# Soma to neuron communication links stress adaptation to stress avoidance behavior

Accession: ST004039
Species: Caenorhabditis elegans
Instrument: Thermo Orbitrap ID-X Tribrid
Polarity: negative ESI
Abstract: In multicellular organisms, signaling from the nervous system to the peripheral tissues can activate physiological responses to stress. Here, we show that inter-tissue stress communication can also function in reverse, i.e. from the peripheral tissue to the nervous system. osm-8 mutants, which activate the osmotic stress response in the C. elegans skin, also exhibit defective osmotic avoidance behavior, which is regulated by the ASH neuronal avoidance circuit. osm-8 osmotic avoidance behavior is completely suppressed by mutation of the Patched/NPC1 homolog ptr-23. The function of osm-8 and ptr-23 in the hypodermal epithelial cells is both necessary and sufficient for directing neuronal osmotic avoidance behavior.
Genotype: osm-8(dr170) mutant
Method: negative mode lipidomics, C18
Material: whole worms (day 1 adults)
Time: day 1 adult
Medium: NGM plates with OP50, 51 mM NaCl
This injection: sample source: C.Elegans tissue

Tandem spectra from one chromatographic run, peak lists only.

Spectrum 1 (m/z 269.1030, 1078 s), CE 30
strong (>30%): 143.072

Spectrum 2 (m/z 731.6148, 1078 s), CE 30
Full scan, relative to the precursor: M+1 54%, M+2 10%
strong (>30%): 281.249 282.253 283.266
medium (5-30%): 221.173

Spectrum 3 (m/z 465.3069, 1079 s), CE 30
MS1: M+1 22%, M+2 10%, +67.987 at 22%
strong (>30%): 59.014 405.285
medium (5-30%): 61.988 302.879

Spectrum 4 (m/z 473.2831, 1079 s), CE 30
strong (>30%): 59.014 473.282
medium (5-30%): 56.945 85.029 202.009 375.318

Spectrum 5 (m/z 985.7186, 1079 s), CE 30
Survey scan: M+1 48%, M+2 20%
strong (>30%): 141.017 829.673
medium (5-30%): 324.266 827.172

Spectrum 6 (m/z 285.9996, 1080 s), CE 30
strong (>30%): 59.014
medium (5-30%): 73.008

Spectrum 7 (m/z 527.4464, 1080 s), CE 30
strong (>30%): 527.446
medium (5-30%): 59.014 61.988 185.551

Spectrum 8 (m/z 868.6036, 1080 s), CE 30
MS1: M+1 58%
strong (>30%): 267.231 339.329
medium (5-30%): 152.938 281.251 346.995 566.217 786.600

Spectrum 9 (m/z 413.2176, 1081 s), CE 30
strong (>30%): 59.014 130.961 157.965 220.833 413.224

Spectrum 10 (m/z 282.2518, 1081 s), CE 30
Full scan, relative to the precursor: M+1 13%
strong (>30%): 282.252
medium (5-30%): 73.106 83.103 87.009 183.949 201.026 239.895 279.928

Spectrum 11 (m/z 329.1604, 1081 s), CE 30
strong (>30%): 59.014 87.009 143.071 329.163

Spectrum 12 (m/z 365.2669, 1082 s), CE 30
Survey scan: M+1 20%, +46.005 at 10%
strong (>30%): 283.265
medium (5-30%): 142.112 283.303 365.267
